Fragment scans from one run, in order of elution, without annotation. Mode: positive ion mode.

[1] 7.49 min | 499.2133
ions:
  499.216: 100
  317.178: 62
  164.963: 45
  335.190: 32
  471.186: 31
  182.973: 25
  257.009: 25
  497.369: 17
  443.184: 13
  497.281: 13
  136.931: 12
  439.199: 11
  238.998: 11
  200.982: 11
  218.993: 8
  496.345: 8
  190.973: 7
  192.959: 7

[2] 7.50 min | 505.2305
ions:
  505.229: 100
  170.979: 57
  281.077: 40
  503.360: 33
  259.098: 27
  251.065: 23
  124.937: 13
  245.027: 12
  459.190: 11
  227.005: 11
  299.089: 10
  335.264: 9
  503.408: 9
  198.976: 8
  270.078: 7
  163.100: 6
  314.071: 6
  319.174: 5

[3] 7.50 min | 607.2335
ions:
  349.140: 100
  340.155: 46
  350.145: 32
  272.097: 18
  286.074: 17
  538.176: 17
  324.130: 14
  351.157: 14
  605.313: 13
  605.269: 12
  505.249: 11
  604.400: 11
  356.149: 11
  345.247: 11
  282.073: 10
  259.097: 9
  346.244: 9
  563.183: 9

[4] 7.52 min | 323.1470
ions:
  323.148: 100
  281.078: 77
  282.082: 17
  299.094: 15
  297.109: 14
  321.202: 9
  321.150: 7
  241.048: 7
  213.054: 5
  183.078: 5
  155.187: 5
  239.071: 5
  230.071: 4
  294.078: 4
  211.071: 4
  259.076: 4
  318.089: 4
  234.105: 4

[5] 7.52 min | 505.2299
ions:
  505.232: 100
  281.075: 29
  251.066: 14
  170.982: 12
  503.360: 12
  268.297: 10
  299.096: 8
  124.933: 7
  286.086: 6
  203.073: 5
  259.079: 5
  300.136: 5
  224.994: 5
  417.156: 4
  466.338: 4
  135.116: 4
  372.170: 4
  196.972: 4

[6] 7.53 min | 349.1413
ions:
  349.143: 100
  230.123: 4
  169.132: 4
  245.073: 4
  268.131: 4
  179.141: 4
  137.061: 4
  155.021: 4
  93.070: 4
  227.071: 4
  312.998: 4
  339.052: 4
  179.969: 4
  214.994: 4
  317.181: 4
  89.056: 3
  201.055: 3
  140.919: 3

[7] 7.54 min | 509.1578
ions:
  281.079: 100
  251.068: 50
  299.092: 32
  507.290: 20
  124.942: 15
  506.228: 12
  170.980: 11
  269.078: 10
  489.299: 9
  283.090: 9
  249.177: 8
  312.289: 8
  193.083: 8
  506.440: 8
  281.036: 8
  282.080: 7
  483.178: 7
  223.104: 7

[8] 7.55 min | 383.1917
ions:
  175.119: 100
  383.191: 71
  130.099: 29
  313.150: 27
  271.097: 25
  361.698: 25
  339.028: 18
  361.192: 16
  243.101: 12
  87.077: 10
  257.083: 10
  215.069: 9
  297.135: 9
  86.067: 8
  259.095: 8
  176.109: 8
  379.071: 8
  245.127: 8

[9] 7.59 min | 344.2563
ions:
  344.259: 100
  125.057: 12
  81.033: 6
  243.193: 5
  328.987: 5
  324.304: 5
  124.840: 5
  326.667: 4
  194.048: 4
  327.196: 4
  123.080: 4
  135.121: 3
  175.114: 3
  212.071: 3
  253.077: 3
  305.209: 3
  325.208: 3
  249.039: 3

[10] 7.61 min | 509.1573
ions:
  281.079: 100
  507.267: 41
  251.069: 26
  282.082: 16
  313.275: 14
  299.093: 11
  314.278: 8
  265.084: 8
  269.077: 7
  195.007: 6
  189.055: 5
  153.128: 5
  506.241: 5
  257.246: 5
  229.092: 5
  395.192: 5
  207.109: 4
  507.182: 4

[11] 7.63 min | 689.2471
ions:
  643.204: 100
  644.208: 55
  483.167: 29
  689.245: 28
  602.240: 27
  645.200: 26
  615.209: 23
  455.166: 20
  539.192: 19
  616.209: 13
  603.234: 12
  527.155: 12
  617.214: 10
  413.153: 10
  428.179: 10
  484.169: 9
  541.181: 9
  687.286: 7

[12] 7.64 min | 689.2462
ions:
  643.203: 100
  644.205: 43
  645.212: 25
  615.203: 21
  689.245: 20
  539.198: 20
  570.170: 19
  483.162: 18
  602.237: 18
  616.223: 18
  456.177: 17
  335.261: 15
  527.160: 13
  528.162: 13
  361.240: 13
  428.183: 12
  510.178: 10
  603.231: 10

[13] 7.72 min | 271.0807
ions:
  271.083: 100
  155.086: 30
  237.051: 27
  124.086: 25
  97.071: 20
  139.025: 20
  152.024: 20
  93.070: 19
  225.087: 18
  168.044: 17
  200.982: 17
  144.058: 16
  231.090: 16
  95.088: 15
  185.060: 15
  149.066: 14
  165.066: 14
  183.100: 14

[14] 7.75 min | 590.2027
ions:
  590.203: 100
  324.122: 10
  268.059: 9
  308.092: 8
  338.107: 8
  310.110: 7
  310.075: 7
  322.107: 5
  560.159: 5
  282.076: 5
  514.116: 5
  502.151: 4
  284.056: 3
  311.105: 3
  267.054: 3
  306.112: 3
  458.135: 3
  308.057: 3

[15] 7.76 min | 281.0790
ions:
  271.081: 100
  262.075: 94
  281.075: 54
  225.095: 28
  150.032: 15
  182.071: 14
  267.038: 13
  81.070: 13
  153.069: 11
  189.045: 11
  183.081: 10
  248.014: 10
  230.030: 10
  149.019: 10
  155.087: 9
  165.070: 9
  245.097: 9
  209.058: 9

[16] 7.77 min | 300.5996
ions:
  262.075: 100
  289.091: 66
  280.086: 51
  175.038: 48
  231.101: 36
  271.078: 34
  155.087: 24
  153.066: 20
  176.040: 19
  225.088: 18
  171.023: 16
  119.085: 16
  150.036: 15
  248.094: 15
  290.098: 13
  240.059: 12
  271.013: 12
  210.123: 12

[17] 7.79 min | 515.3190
ions:
  515.322: 100
  259.098: 39
  189.057: 27
  513.285: 17
  313.098: 16
  219.070: 12
  512.321: 12
  360.670: 11
  497.329: 10
  485.200: 10
  495.085: 10
  489.666: 9
  374.163: 9
  303.710: 9
  128.045: 9
  414.101: 8
  288.172: 8
  377.304: 8

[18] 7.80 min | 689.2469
ions:
  689.245: 100
  603.240: 36
  558.240: 35
  585.233: 33
  400.149: 33
  429.186: 32
  602.239: 29
  414.173: 22
  428.180: 22
  586.233: 19
  501.179: 18
  559.242: 17
  415.172: 16
  528.160: 16
  485.168: 16
  431.199: 16
  455.183: 15
  457.187: 15

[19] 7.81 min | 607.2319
ions:
  349.142: 100
  350.147: 25
  281.079: 16
  346.241: 10
  243.175: 10
  605.413: 9
  419.191: 9
  417.176: 6
  319.192: 6
  260.086: 6
  351.145: 6
  549.255: 6
  519.231: 6
  175.002: 5
  345.248: 5
  406.191: 5
  188.103: 5
  453.089: 5

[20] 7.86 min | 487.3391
ions:
  487.338: 100
  189.057: 6
  259.094: 5
  485.191: 5
  287.068: 3
  229.085: 3
  283.129: 3
  245.121: 3
  441.304: 2
  237.080: 2
  245.162: 2
  471.344: 2
  95.085: 2
  142.961: 2
  203.182: 2
  297.108: 2
  433.144: 2
  133.099: 2

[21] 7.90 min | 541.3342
ions:
  541.337: 100
  281.076: 20
  311.135: 19
  272.059: 19
  244.065: 11
  95.085: 10
  163.145: 9
  538.266: 8
  507.496: 8
  539.336: 7
  270.079: 7
  299.089: 7
  265.120: 7
  300.103: 7
  216.927: 6
  252.182: 6
  274.132: 6
  311.111: 6

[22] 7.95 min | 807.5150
ions:
  485.265: 100
  148.998: 28
  486.266: 21
  337.275: 15
  487.272: 5
  359.256: 3
  507.246: 2
  338.274: 2
  163.160: 2
  83.085: 1
  95.083: 1
  501.239: 1
  119.086: 1
  139.903: 1
  377.265: 1
  107.086: 1

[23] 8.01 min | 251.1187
ions:
  136.930: 100
  118.920: 91
  164.963: 67
  182.972: 55
  218.993: 49
  200.984: 47
  154.943: 46
  83.086: 29
  228.976: 24
  138.933: 21
  202.988: 17
  136.897: 16
  172.951: 16
  93.071: 14
  246.990: 13
  164.153: 13
  190.970: 13
  239.003: 13

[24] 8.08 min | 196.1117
ions:
  149.011: 100
  131.001: 83
  167.023: 55
  95.087: 43
  182.053: 26
  179.046: 26
  161.040: 24
  112.992: 24
  134.021: 22
  152.031: 20
  81.070: 18
  109.102: 18
  170.197: 17
  149.134: 17
  143.027: 16
  121.102: 15
  160.124: 13
  111.015: 12

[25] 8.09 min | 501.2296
ions:
  501.231: 100
  473.200: 34
  164.963: 32
  182.974: 31
  319.199: 26
  337.202: 26
  483.217: 22
  136.930: 22
  118.920: 16
  257.008: 15
  455.185: 13
  470.340: 13
  486.344: 12
  200.985: 12
  275.019: 11
  499.303: 10
  499.344: 9
  499.250: 8

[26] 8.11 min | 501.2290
ions:
  501.230: 100
  164.963: 42
  473.197: 24
  337.208: 20
  182.973: 17
  200.986: 15
  319.192: 14
  474.198: 13
  275.021: 13
  499.309: 10
  499.258: 9
  257.002: 8
  498.328: 7
  399.153: 6
  415.181: 6
  483.220: 6
  455.182: 6
  175.071: 6

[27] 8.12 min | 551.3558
ions:
  551.354: 100
  549.343: 12
  549.294: 8
  337.279: 7
  502.234: 7
  111.038: 6
  437.097: 6
  321.241: 6
  251.082: 6
  434.398: 6
  443.050: 5
  503.236: 5
  297.046: 5
  337.205: 5
  218.992: 5
  497.291: 5
  181.083: 5
  291.031: 5

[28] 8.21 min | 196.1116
ions:
  170.043: 100
  149.012: 91
  131.002: 72
  152.030: 66
  121.102: 57
  134.022: 49
  182.052: 38
  161.037: 37
  135.121: 35
  167.021: 34
  117.071: 32
  171.018: 29
  109.099: 27
  179.044: 26
  163.150: 24
  166.082: 23
  81.070: 19
  135.042: 18

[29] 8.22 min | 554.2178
ions:
  554.223: 100
  310.106: 35
  551.356: 26
  338.101: 25
  280.058: 14
  552.362: 12
  123.042: 11
  537.211: 9
  339.109: 9
  308.057: 8
  284.052: 7
  295.044: 6
  271.089: 5
  308.095: 5
  226.055: 5
  294.078: 5
  328.119: 5
  281.066: 5

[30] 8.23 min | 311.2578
ions:
  311.260: 100
  246.154: 11
  251.125: 9
  121.033: 8
  269.075: 8
  136.930: 7
  196.113: 7
  248.919: 7
  309.325: 7
  223.110: 7
  135.119: 7
  253.102: 7
  280.057: 7
  125.133: 7
  290.007: 7
  97.096: 6
  105.069: 6
  137.054: 6

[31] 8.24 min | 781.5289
ions:
  781.529: 100
  777.582: 2
  459.240: 1
  337.277: 1
  485.257: 1
  501.727: 1
  658.369: 1
  403.103: 1
  399.215: 1
  315.134: 1
  593.273: 1
  501.216: 1
  579.214: 1

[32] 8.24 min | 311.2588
ions:
  311.261: 100
  287.697: 28
  257.079: 26
  137.056: 24
  97.102: 21
  240.163: 21
  253.097: 18
  83.086: 15
  276.279: 15
  286.011: 15
  135.118: 14
  185.063: 14
  251.074: 14
  215.031: 13
  224.009: 13
  235.198: 13
  238.115: 12
  239.036: 12

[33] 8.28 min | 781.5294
ions:
  781.528: 100
  523.343: 10
  459.253: 6
  501.233: 6
  524.347: 6
  337.275: 6
  693.982: 5
  87.042: 5
  737.021: 5
  380.990: 4
  405.110: 4
  611.170: 4
  485.230: 4
  549.253: 4
  779.463: 4
  480.215: 3
  320.155: 3
  467.234: 3

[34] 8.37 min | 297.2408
ions:
  297.239: 100
  175.039: 80
  231.100: 30
  280.268: 23
  265.137: 14
  273.171: 14
  147.121: 12
  273.069: 12
  193.161: 12
  111.102: 12
  274.095: 12
  125.098: 11
  242.098: 11
  123.043: 10
  179.146: 10
  195.084: 10
  215.902: 10
  255.178: 10

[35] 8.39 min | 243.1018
ions:
  243.105: 100
  189.056: 84
  131.050: 44
  201.056: 21
  173.061: 16
  159.042: 14
  175.041: 13
  190.063: 13
  186.040: 12
  182.069: 10
  227.066: 10
  156.097: 9
  221.086: 8
  187.034: 8
  219.022: 8
  197.054: 8
  222.091: 7
  182.042: 7

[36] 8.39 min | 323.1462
ions:
  323.148: 100
  281.080: 85
  297.114: 25
  239.068: 19
  241.047: 14
  227.067: 13
  271.087: 13
  282.080: 12
  229.056: 12
  290.077: 10
  211.077: 9
  167.081: 8
  299.098: 8
  145.062: 8
  321.211: 8
  213.055: 7
  321.159: 7
  98.981: 7

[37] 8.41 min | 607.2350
ions:
  349.138: 100
  350.145: 32
  607.241: 32
  351.251: 28
  365.136: 24
  281.082: 18
  346.236: 12
  244.181: 12
  475.216: 10
  547.231: 10
  125.057: 10
  491.224: 8
  349.261: 8
  351.147: 8
  518.184: 8
  431.199: 8
  345.240: 7
  282.113: 7

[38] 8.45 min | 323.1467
ions:
  323.149: 100
  281.076: 43
  241.052: 31
  239.071: 29
  282.082: 16
  321.245: 15
  259.093: 13
  255.068: 12
  183.081: 12
  299.092: 11
  185.060: 10
  168.057: 10
  285.116: 10
  253.088: 10
  155.080: 9
  257.217: 9
  167.144: 9
  283.093: 8

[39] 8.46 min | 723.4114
ions:
  723.409: 100
  222.221: 59
  120.081: 39
  591.258: 27
  592.246: 13
  721.375: 11
  83.082: 11
  721.440: 10
  223.221: 9
  265.080: 9
  469.037: 9
  190.056: 8
  209.119: 8
  721.510: 8
  465.447: 8
  183.052: 7
  519.261: 7
  282.092: 7

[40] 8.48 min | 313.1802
ions:
  313.178: 100
  257.117: 48
  258.120: 34
  161.057: 30
  187.040: 30
  145.065: 29
  255.096: 24
  257.081: 24
  182.084: 20
  189.047: 20
  295.201: 20
  137.095: 19
  232.173: 18
  227.075: 18
  297.239: 18
  197.090: 17
  189.068: 17
  273.076: 17

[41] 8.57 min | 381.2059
ions:
  381.209: 100
  313.141: 88
  259.096: 56
  273.113: 40
  339.159: 38
  135.119: 37
  203.034: 37
  217.052: 30
  257.082: 27
  105.070: 24
  271.100: 23
  325.147: 22
  255.075: 20
  247.096: 20
  215.032: 19
  231.060: 17
  323.131: 16
  379.212: 15

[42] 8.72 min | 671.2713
ions:
  597.234: 100
  671.271: 95
  598.236: 65
  669.295: 32
  349.137: 30
  569.241: 27
  599.239: 25
  570.241: 24
  469.185: 24
  467.172: 22
  441.189: 22
  481.152: 19
  468.180: 19
  482.150: 18
  263.052: 17
  442.194: 17
  623.264: 16
  624.263: 16

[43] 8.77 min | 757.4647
ions:
  403.189: 100
  377.267: 63
  404.193: 28
  378.269: 16
  405.194: 4
  577.822: 2
  379.277: 2
  577.317: 2
  381.209: 2

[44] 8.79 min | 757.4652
ions:
  403.186: 100
  377.266: 64
  378.270: 17
  404.189: 17
  379.278: 6
  399.260: 6
  337.203: 4
  483.249: 4
  95.082: 4
  461.268: 4
  519.295: 4
  421.275: 4
  217.120: 3
  251.127: 3
  259.097: 3
  298.283: 3
  324.155: 3
  497.233: 3

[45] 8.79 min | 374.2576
ions:
  374.258: 100
  337.206: 23
  319.194: 20
  131.001: 17
  337.282: 9
  263.240: 9
  95.084: 8
  109.103: 7
  243.142: 7
  355.219: 6
  338.203: 6
  81.070: 6
  149.016: 6
  198.122: 5
  341.177: 4
  223.051: 4
  93.067: 4
  351.078: 4

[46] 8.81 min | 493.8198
ions:
  493.819: 100
  479.825: 7
  423.782: 6
  380.245: 4
  480.328: 4
  366.737: 4
  423.281: 3
  367.244: 3
  310.196: 3
  310.698: 3
  491.304: 3
  430.291: 3
  261.165: 2
  338.222: 2
  485.310: 2
  373.751: 2
  481.317: 2
  484.812: 2

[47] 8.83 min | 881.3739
ions:
  607.258: 100
  608.257: 49
  313.275: 43
  635.287: 39
  183.041: 39
  421.273: 37
  575.266: 22
  547.235: 20
  314.276: 16
  155.010: 14
  636.282: 12
  422.278: 11
  576.268: 10
  609.256: 8
  127.017: 7
  201.056: 7
  637.285: 6
  629.239: 6

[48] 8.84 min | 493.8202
ions:
  493.819: 100
  491.299: 33
  479.826: 8
  492.300: 6
  310.693: 6
  109.102: 5
  419.186: 5
  301.692: 5
  181.090: 4
  225.147: 4
  285.106: 4
  366.731: 4
  245.085: 4
  394.768: 4
  233.065: 4
  388.250: 3
  449.341: 3
  249.129: 3

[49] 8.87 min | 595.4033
ions:
  317.177: 100
  335.190: 83
  318.183: 29
  336.193: 9
  319.183: 7
  301.200: 5
  335.121: 5
  592.377: 4
  193.085: 4
  593.296: 4
  593.386: 4
  173.098: 4
  315.157: 3
  348.295: 3
  272.195: 3
  449.109: 3
  175.110: 3
  339.181: 3

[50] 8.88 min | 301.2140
ions:
  301.216: 100
  175.039: 85
  272.066: 21
  107.084: 17
  287.080: 15
  241.153: 13
  225.089: 13
  281.119: 13
  290.086: 13
  83.088: 12
  131.048: 12
  256.110: 12
  217.011: 11
  115.057: 11
  153.126: 11
  136.930: 10
  257.134: 10
  136.085: 10

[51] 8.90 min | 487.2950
ions:
  375.173: 100
  431.238: 86
  319.113: 69
  263.046: 49
  376.176: 35
  259.100: 33
  484.247: 29
  320.116: 27
  148.996: 27
  432.242: 22
  485.307: 20
  340.287: 19
  223.035: 18
  361.138: 15
  249.922: 14
  438.213: 14
  255.108: 14
  424.160: 13

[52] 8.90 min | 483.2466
ions:
  483.246: 100
  263.047: 32
  375.173: 28
  437.203: 19
  148.997: 16
  170.977: 15
  339.289: 13
  481.325: 9
  147.119: 9
  259.091: 8
  431.231: 8
  124.940: 8
  480.355: 7
  481.354: 7
  360.105: 7
  363.192: 6
  121.100: 6
  193.119: 5

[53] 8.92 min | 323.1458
ions:
  323.146: 100
  281.078: 80
  299.084: 23
  241.048: 22
  297.119: 22
  271.102: 18
  281.133: 16
  290.084: 16
  239.071: 16
  282.082: 15
  155.088: 14
  211.077: 13
  285.109: 11
  183.082: 10
  212.077: 10
  255.066: 9
  281.029: 9
  312.046: 8

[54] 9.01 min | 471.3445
ions:
  471.345: 100
  252.174: 23
  469.321: 18
  435.328: 17
  468.453: 16
  259.100: 16
  437.336: 15
  274.922: 14
  139.110: 14
  134.116: 14
  137.136: 14
  187.145: 13
  285.224: 13
  319.248: 13
  81.072: 13
  298.255: 13
  245.165: 12
  396.226: 12

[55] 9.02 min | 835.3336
ions:
  835.332: 100
  607.257: 62
  213.057: 41
  608.263: 32
  547.236: 16
  609.265: 14
  214.056: 10
  447.210: 9
  575.230: 9
  509.253: 8
  475.213: 7
  803.309: 6
  548.237: 6
  535.231: 5
  432.186: 5
  445.175: 4
  503.203: 4
  510.266: 4

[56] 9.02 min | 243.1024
ions:
  189.055: 100
  243.106: 88
  131.050: 37
  201.059: 27
  173.059: 16
  212.085: 14
  152.059: 8
  175.038: 8
  213.052: 8
  105.070: 8
  156.090: 8
  98.100: 7
  155.061: 7
  169.066: 6
  185.054: 6
  132.053: 6
  214.058: 6
  188.072: 6

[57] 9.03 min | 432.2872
ions:
  432.284: 100
  151.076: 51
  318.201: 15
  223.092: 14
  305.190: 13
  119.090: 12
  227.045: 12
  351.056: 12
  203.106: 12
  345.258: 11
  358.853: 11
  388.690: 11
  410.196: 11
  388.154: 11
  430.298: 10
  411.329: 10
  430.221: 10
  213.092: 10

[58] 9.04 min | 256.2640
ions:
  256.264: 100
  229.050: 39
  227.072: 14
  244.074: 11
  205.047: 8
  189.055: 6
  217.049: 5
  201.058: 5
  241.086: 5
  203.035: 4
  213.053: 3
  243.066: 3
  131.049: 2
  171.081: 2
  175.041: 2
  217.086: 2
  172.074: 2
  116.106: 2

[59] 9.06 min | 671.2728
ions:
  623.249: 100
  625.233: 65
  626.237: 47
  349.145: 46
  671.279: 41
  627.277: 40
  669.295: 29
  537.218: 28
  629.247: 22
  405.198: 20
  345.242: 19
  431.188: 18
  333.143: 18
  491.201: 18
  352.220: 17
  598.228: 16
  538.228: 16
  605.236: 15

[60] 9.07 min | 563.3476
ions:
  563.349: 100
  159.117: 5
  432.144: 5
  193.123: 4
  153.094: 4
  461.267: 4
  561.224: 4
  316.033: 4
  433.283: 4
  485.669: 3
  561.437: 3
  166.094: 3
  263.106: 3
  369.186: 3
  170.110: 3
  560.381: 3
  229.084: 3
  367.236: 3

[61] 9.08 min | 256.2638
ions:
  256.264: 100
  229.049: 67
  227.067: 29
  201.052: 21
  217.052: 14
  205.052: 13
  189.057: 12
  213.055: 11
  173.061: 9
  229.084: 8
  244.074: 8
  202.026: 7
  199.075: 6
  231.069: 5
  191.026: 5
  161.060: 4
  243.061: 4
  143.085: 4

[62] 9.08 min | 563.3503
ions:
  563.349: 100
  561.533: 9
  321.177: 8
  167.927: 8
  477.212: 8
  81.067: 7
  332.679: 7
  128.110: 7
  193.080: 7
  452.149: 7
  433.279: 6
  248.036: 6
  193.119: 6
  371.157: 6
  444.151: 6
  462.144: 6
  93.071: 6
  126.056: 6

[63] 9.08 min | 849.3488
ions:
  607.251: 100
  608.257: 57
  547.231: 32
  808.017: 29
  608.302: 18
  549.236: 17
  575.228: 16
  472.194: 15
  531.238: 13
  170.981: 13
  795.188: 13
  548.249: 12
  609.247: 12
  446.197: 12
  576.230: 12
  845.545: 12
  847.526: 12
  609.301: 12

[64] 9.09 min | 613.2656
ions:
  613.265: 100
  571.252: 45
  353.263: 27
  570.241: 20
  281.076: 16
  572.261: 13
  527.261: 10
  483.251: 9
  455.245: 9
  439.210: 9
  512.234: 7
  484.245: 7
  511.239: 6
  354.266: 6
  573.261: 6
  367.180: 5
  411.220: 5
  611.320: 5

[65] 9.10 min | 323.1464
ions:
  323.147: 100
  281.076: 35
  241.046: 17
  255.063: 17
  297.108: 12
  183.078: 11
  299.087: 10
  290.079: 9
  282.082: 9
  321.241: 8
  187.042: 8
  145.142: 6
  321.154: 5
  155.086: 5
  250.112: 5
  259.085: 5
  197.109: 5
  311.090: 5

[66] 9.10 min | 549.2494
ions:
  549.250: 100
  547.365: 28
  503.251: 27
  338.108: 20
  478.222: 17
  546.367: 17
  521.245: 15
  433.194: 14
  435.216: 13
  133.089: 13
  251.187: 13
  450.234: 13
  420.229: 12
  546.404: 12
  461.253: 12
  121.098: 11
  164.964: 11
  321.275: 11

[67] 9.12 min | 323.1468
ions:
  323.148: 100
  281.079: 51
  282.083: 25
  297.112: 13
  239.073: 12
  227.082: 10
  259.098: 10
  300.095: 9
  241.046: 9
  300.188: 8
  213.051: 8
  255.064: 8
  123.084: 7
  299.081: 7
  175.146: 6
  217.046: 6
  256.835: 6
  295.056: 6

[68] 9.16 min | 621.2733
ions:
  621.272: 100
  547.232: 12
  446.207: 10
  447.212: 8
  433.199: 8
  549.237: 8
  459.213: 8
  593.273: 7
  445.197: 6
  519.245: 6
  594.278: 6
  521.256: 5
  431.187: 5
  417.208: 5
  577.283: 5
  419.219: 4
  548.224: 4
  520.231: 4

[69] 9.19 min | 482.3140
ions:
  482.315: 100
  479.794: 16
  479.297: 15
  479.349: 15
  480.276: 12
  339.285: 9
  179.107: 9
  329.197: 9
  480.320: 8
  149.003: 8
  213.052: 7
  133.092: 7
  447.286: 7
  183.040: 7
  306.373: 6
  407.221: 6
  188.102: 6
  219.120: 6

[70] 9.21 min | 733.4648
ions:
  403.189: 100
  335.125: 46
  404.194: 28
  334.117: 21
  353.267: 12
  336.129: 9
  405.195: 5
  319.095: 2
  731.425: 2
  354.271: 2
  295.193: 2
  331.216: 2
  350.150: 2
  355.192: 2
  349.141: 2
  313.201: 1
  497.753: 1

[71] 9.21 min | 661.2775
ions:
  403.189: 100
  335.123: 37
  334.119: 34
  404.190: 23
  313.273: 17
  495.749: 17
  336.134: 9
  450.237: 8
  239.229: 7
  331.281: 7
  314.275: 6
  404.150: 5
  313.209: 4
  281.127: 4
  293.072: 4
  329.157: 4
  659.332: 4
  405.195: 3

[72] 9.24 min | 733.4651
ions:
  403.189: 100
  335.125: 37
  404.190: 32
  334.118: 20
  731.437: 9
  353.265: 9
  313.204: 7
  336.127: 5
  405.197: 4
  295.193: 4
  731.332: 3
  331.219: 3
  472.359: 2
  699.519: 2
  444.212: 2
  354.272: 2
  471.302: 2
  337.129: 2

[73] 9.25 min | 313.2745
ions:
  313.277: 100
  299.063: 39
  257.081: 34
  81.067: 17
  251.116: 17
  283.033: 13
  293.036: 11
  135.120: 11
  215.031: 11
  189.054: 10
  95.083: 10
  258.088: 9
  177.010: 9
  281.055: 9
  306.067: 9
  111.080: 8
  173.148: 8
  175.039: 8

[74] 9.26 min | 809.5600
ions:
  809.561: 100
  335.261: 2
  291.196: 2
  625.446: 2
  627.456: 1
  480.350: 1
  481.301: 1
  219.069: 1
  788.579: 1
  626.453: 1
  487.283: 1
  513.195: 1
  435.385: 1
  477.299: 1
  295.188: 1
  215.084: 1
  612.696: 1
  477.338: 1

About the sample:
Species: Citrus sinensis
MS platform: maXis 4G
Preparation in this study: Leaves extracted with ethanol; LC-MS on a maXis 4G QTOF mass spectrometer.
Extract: ethanol
Method: maXis 4G LC-MS
Material: leaf
Project: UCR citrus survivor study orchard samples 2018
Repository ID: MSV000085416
